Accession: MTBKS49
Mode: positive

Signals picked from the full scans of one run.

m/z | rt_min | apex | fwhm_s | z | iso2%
615.417 | 13.60 | 6.0e1 | 6 | - | -
693.435 | 13.60 | 4.1e1 | 8 | - | -
513.362 | 13.61 | 1.4e2 | 11 | - | -
715.413 | 13.61 | 7.6e1 | 17 | 1 | -
617.424 | 13.61 | 4.4e1 | 20 | - | -
525.383 | 13.61 | 5.0e1 | 10 | - | -
629.265 | 13.61 | 4.2e1 | 5 | - | -
573.493 | 13.62 | 5.2e1 | 10 | - | -
771.517 | 13.62 | 4.5e1 | 9 | - | -
524.376 | 13.64 | 1.5e2 | 19 | - | -
606.253 | 13.64 | 8.1e1 | 7 | - | -
705.457 | 13.66 | 4.1e1 | 15 | 1 | -
597.494 | 13.67 | 1.0e2 | 36 | - | -
687.291 | 13.67 | 8.2e1 | 4 | - | -
606.263 | 13.67 | 6.3e1 | 3 | - | -
736.501 | 13.67 | 6.0e1 | 15 | - | -
637.268 | 13.67 | 5.6e1 | 8 | - | -
514.368 | 13.67 | 5.4e1 | 10 | - | -
710.491 | 13.68 | 6.1e1 | 5 | - | -
101.967 | 13.68 | 5.5e1 | 30 | - | -
514.360 | 13.70 | 4.6e1 | 4 | - | -
470.208 | 13.70 | 4.3e1 | 5 | - | -
690.297 | 13.72 | 5.4e1 | 12 | - | -
654.277 | 13.72 | 6.8e1 | 42 | - | -
710.476 | 13.72 | 5.2e1 | 9 | - | -
238.200 | 13.73 | 8.7e1 | 9 | - | -
637.277 | 13.73 | 4.7e1 | 14 | - | -
671.292 | 13.74 | 1.4e2 | 7 | - | -
513.365 | 13.74 | 1.2e2 | 5 | 1 | -
703.294 | 13.75 | 8.4e1 | 9 | 1 | -
336.329 | 13.75 | 7.1e1 | 18 | - | -
687.301 | 13.76 | 1.0e2 | 10 | - | -
313.275 | 13.76 | 7.3e1 | 15 | 1 | -
669.291 | 13.76 | 5.0e1 | 6 | - | -
670.303 | 13.77 | 9.3e1 | 10 | - | -
721.297 | 13.77 | 5.1e1 | 8 | - | -
623.290 | 13.77 | 5.0e1 | 6 | - | -
609.264 | 13.77 | 4.6e1 | 5 | - | -
707.301 | 13.78 | 4.5e1 | 5 | - | -
147.935 | 13.79 | 9.9e1 | 109 | - | -
